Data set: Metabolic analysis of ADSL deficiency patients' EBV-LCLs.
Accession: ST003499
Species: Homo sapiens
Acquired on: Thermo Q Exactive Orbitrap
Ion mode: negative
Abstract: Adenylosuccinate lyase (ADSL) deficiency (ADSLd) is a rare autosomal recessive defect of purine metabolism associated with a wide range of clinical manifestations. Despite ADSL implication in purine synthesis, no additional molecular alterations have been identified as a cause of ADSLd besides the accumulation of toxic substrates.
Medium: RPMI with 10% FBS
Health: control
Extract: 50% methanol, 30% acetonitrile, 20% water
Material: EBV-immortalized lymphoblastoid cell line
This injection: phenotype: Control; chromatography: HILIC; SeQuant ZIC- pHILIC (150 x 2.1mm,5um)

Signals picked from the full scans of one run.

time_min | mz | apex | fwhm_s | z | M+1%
10.73 | 102.056 | 1.8e7 | 12 | 1 | 5
10.73 | 168.028 | 6.3e6 | 14 | 1 | 5
10.73 | 148.050 | 2.5e6 | 12 | 1 | 7
10.73 | 146.052 | 2.1e6 | 12 | - | -
10.73 | 146.039 | 1.8e6 | 11 | - | -
10.73 | 146.051 | 1.3e6 | 15 | - | -
10.73 | 540.054 | 1.2e6 | 14 | 1 | 20
10.73 | 146.038 | 9.7e5 | 10 | - | -
10.73 | 146.029 | 9.6e5 | 12 | - | -
10.75 | 188.056 | 5.0e6 | 12 | 1 | 8
10.75 | 315.081 | 4.3e6 | 11 | 1 | 11
10.75 | 146.055 | 9.6e5 | 6 | - | -
10.77 | 93.035 | 3.7e6 | 12 | - | -
10.77 | 662.103 | 3.3e6 | 15 | 1 | 25
10.77 | 101.061 | 2.4e6 | 13 | 1 | 2
10.77 | 89.024 | 1.5e6 | 24 | - | -
10.77 | 146.063 | 1.2e6 | 10 | - | -
10.77 | 114.056 | 1.0e6 | 30 | - | -
10.77 | 337.063 | 9.2e5 | 14 | 1 | 17
10.79 | 123.902 | 1.1e6 | 78 | - | -
10.81 | 204.051 | 1.1e6 | 8 | 1 | 8
10.86 | 101.061 | 2.5e6 | 10 | - | -
10.86 | 96.970 | 8.9e5 | 16 | - | -
10.88 | 214.049 | 4.0e6 | 13 | 1 | 6
10.92 | 94.981 | 1.1e7 | 16 | - | -
10.92 | 172.958 | 2.3e6 | 8 | - | -
10.92 | 488.163 | 1.1e6 | 10 | 1 | 21
10.96 | 87.045 | 1.4e6 | 35 | - | -
10.96 | 147.030 | 9.9e5 | 7 | - | -
10.98 | 93.035 | 3.7e6 | 15 | - | -
10.98 | 115.077 | 1.9e6 | 25 | - | -
10.98 | 165.019 | 1.3e6 | 141 | - | -
10.98 | 194.906 | 1.2e6 | 10 | - | -
10.98 | 84.009 | 1.1e6 | 36 | - | -
11.00 | 101.024 | 1.6e6 | 13 | - | -
11.02 | 101.061 | 2.5e6 | 5 | - | -
11.02 | 287.050 | 1.4e6 | 9 | 1 | 10
11.02 | 143.108 | 1.2e6 | 4 | - | -
11.02 | 121.030 | 1.2e6 | 107 | - | -
11.04 | 132.030 | 7.5e7 | 11 | 1 | 4
